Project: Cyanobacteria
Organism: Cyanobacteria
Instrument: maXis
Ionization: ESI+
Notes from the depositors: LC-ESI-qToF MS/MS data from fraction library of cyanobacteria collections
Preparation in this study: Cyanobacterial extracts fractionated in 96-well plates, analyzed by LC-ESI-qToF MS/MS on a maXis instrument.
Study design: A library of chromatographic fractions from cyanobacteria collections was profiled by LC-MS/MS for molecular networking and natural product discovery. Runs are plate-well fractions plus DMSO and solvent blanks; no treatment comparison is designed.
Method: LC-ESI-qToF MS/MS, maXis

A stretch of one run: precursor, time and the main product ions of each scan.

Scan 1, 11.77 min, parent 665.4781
mz,intensity
158.964,14
204.108,15
226.949,28
341.176,16
362.928,21
511.546,13
647.472,13
662.467,17
663.471,15
665.473,100

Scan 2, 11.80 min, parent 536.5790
mz,intensity
158.962,5
226.949,3
267.105,3
284.293,6
284.330,4
533.421,3
533.597,3
534.484,3
534.563,6
536.576,100

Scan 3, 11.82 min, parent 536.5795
mz,intensity
111.114,5
256.154,5
270.322,5
284.293,10
287.312,5
465.777,5
533.323,5
534.375,4
534.556,5
536.576,100

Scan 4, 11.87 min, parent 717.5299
mz,intensity
226.948,14
387.246,7
430.912,9
447.903,14
583.885,11
631.457,10
699.508,14
714.496,9
715.512,19
717.526,100

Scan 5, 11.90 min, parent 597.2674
mz,intensity
226.952,22
362.927,11
533.263,10
561.282,10
562.290,11
569.221,9
569.272,11
570.265,12
595.472,13
597.262,100

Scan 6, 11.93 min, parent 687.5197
mz,intensity
341.017,10
359.031,10
375.250,8
429.085,14
431.268,8
668.505,10
684.191,15
685.437,62
685.649,9
687.513,100

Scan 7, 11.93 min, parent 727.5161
mz,intensity
226.946,9
641.472,33
642.471,12
656.205,7
663.592,6
685.429,18
686.438,11
725.512,8
725.553,8
727.512,100

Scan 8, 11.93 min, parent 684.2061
mz,intensity
149.043,50
158.965,47
285.009,44
289.140,44
359.026,61
429.090,100
430.092,47
430.903,49
664.638,47
684.196,74

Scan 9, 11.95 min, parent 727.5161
mz,intensity
226.951,3
555.431,3
641.475,18
642.475,8
643.477,5
657.507,3
685.432,6
686.445,5
725.523,2
727.512,100

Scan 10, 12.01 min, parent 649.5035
mz,intensity
222.173,6
226.953,7
235.131,40
236.135,6
321.239,8
407.278,10
408.281,8
646.479,9
647.491,8
649.501,100

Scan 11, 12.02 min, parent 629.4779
mz,intensity
165.120,9
226.952,19
340.263,9
362.930,15
548.438,9
586.559,9
626.636,12
627.456,14
627.645,11
629.472,100

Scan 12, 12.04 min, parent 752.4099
mz,intensity
430.937,13
447.904,20
655.323,12
687.531,11
709.379,100
710.387,57
711.383,52
712.381,22
713.376,17
750.395,17

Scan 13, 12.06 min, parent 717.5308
mz,intensity
226.953,10
313.287,6
649.503,31
650.505,14
671.490,12
699.518,23
713.492,8
714.497,7
715.498,13
717.525,100

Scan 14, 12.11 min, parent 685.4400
mz,intensity
685.438,100

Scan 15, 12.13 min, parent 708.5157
mz,intensity
439.204,18
495.267,48
496.273,15
551.328,29
552.333,13
607.390,15
663.453,96
664.458,55
665.463,13
708.512,100

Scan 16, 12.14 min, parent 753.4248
mz,intensity
495.565,9
685.438,100
686.439,41
687.438,12
693.344,11
709.378,46
709.452,13
710.387,22
711.377,35
712.378,18

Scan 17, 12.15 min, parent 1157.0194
mz,intensity
226.951,7
362.927,7
431.929,5
493.398,5
494.567,100
495.570,50
496.574,14
498.924,7
685.435,8
1088.706,6

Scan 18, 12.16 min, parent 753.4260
mz,intensity
546.806,6
685.434,100
686.436,42
687.433,12
704.513,6
709.378,26
710.384,16
711.381,27
749.509,6
753.416,18

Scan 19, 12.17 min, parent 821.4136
mz,intensity
116.067,9
160.113,10
161.103,13
164.143,9
226.952,21
537.335,11
685.437,100
686.433,52
687.437,37
819.579,11

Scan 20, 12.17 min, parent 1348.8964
mz,intensity
685.436,100
686.439,39
687.446,17
1348.888,13

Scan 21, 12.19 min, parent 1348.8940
mz,intensity
634.878,5
685.435,100
686.436,61
687.432,11
688.446,5
1348.881,19

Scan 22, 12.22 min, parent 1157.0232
mz,intensity
178.095,5
226.952,8
362.928,7
494.565,100
495.567,40
496.577,10
498.902,10
512.878,5
521.287,5
1157.015,16

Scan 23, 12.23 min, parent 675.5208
mz,intensity
275.160,24
407.274,34
495.266,22
506.392,26
587.427,95
588.431,24
657.505,35
658.512,27
663.457,27
675.516,100

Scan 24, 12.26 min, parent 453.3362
mz,intensity
187.034,33
189.041,10
243.288,11
268.852,11
370.826,11
388.258,10
450.325,11
450.798,11
451.414,76
453.334,100

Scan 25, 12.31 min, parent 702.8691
mz,intensity
158.965,28
159.964,17
226.952,52
362.926,26
430.913,100
467.544,14
498.897,16
566.881,16
699.518,16
699.566,16

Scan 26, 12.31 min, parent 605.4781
mz,intensity
250.259,5
282.316,7
293.134,5
468.315,5
520.582,6
590.587,5
602.507,5
603.401,16
603.504,5
605.473,100

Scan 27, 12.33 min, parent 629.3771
mz,intensity
158.961,9
226.951,23
311.292,13
349.195,9
362.925,16
420.885,9
494.567,9
625.633,10
627.485,17
629.373,100

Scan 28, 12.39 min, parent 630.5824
mz,intensity
226.951,44
294.940,34
321.240,27
349.199,46
362.927,71
430.913,52
627.495,62
628.453,29
628.494,58
630.576,100

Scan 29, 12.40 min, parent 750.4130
mz,intensity
226.953,19
235.140,17
494.563,25
686.429,17
709.380,100
710.380,33
711.382,65
712.370,26
713.397,20
747.853,13

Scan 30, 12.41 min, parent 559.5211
mz,intensity
217.124,6
226.953,6
301.214,5
507.165,6
520.464,5
543.048,6
556.413,6
556.473,6
557.456,18
559.520,100

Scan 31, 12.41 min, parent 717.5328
mz,intensity
158.965,20
226.951,10
306.899,10
565.411,16
601.440,18
649.484,20
650.514,11
715.066,11
715.512,21
717.526,100

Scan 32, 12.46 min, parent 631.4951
mz,intensity
158.965,7
226.951,33
313.274,6
319.224,6
362.927,30
430.916,31
498.906,8
628.500,10
629.498,7
631.491,100

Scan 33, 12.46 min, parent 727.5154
mz,intensity
679.561,4
685.439,100
686.439,71
687.448,20
725.589,5
727.513,27

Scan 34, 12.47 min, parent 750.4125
mz,intensity
158.962,11
226.952,16
430.924,13
494.562,11
685.430,16
709.382,100
710.388,35
711.382,37
712.386,13
746.846,18

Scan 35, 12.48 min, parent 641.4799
mz,intensity
93.073,4
129.067,4
226.954,5
263.119,4
301.186,4
555.435,6
556.440,5
639.459,4
639.502,7
641.474,100

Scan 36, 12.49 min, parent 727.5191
mz,intensity
226.952,5
659.515,5
663.526,5
685.434,100
686.438,37
687.439,19
688.447,4
727.515,14

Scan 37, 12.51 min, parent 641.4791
mz,intensity
226.950,1
278.183,1
555.443,2
556.434,1
566.889,1
607.382,2
638.521,2
639.496,3
639.613,2
641.475,100
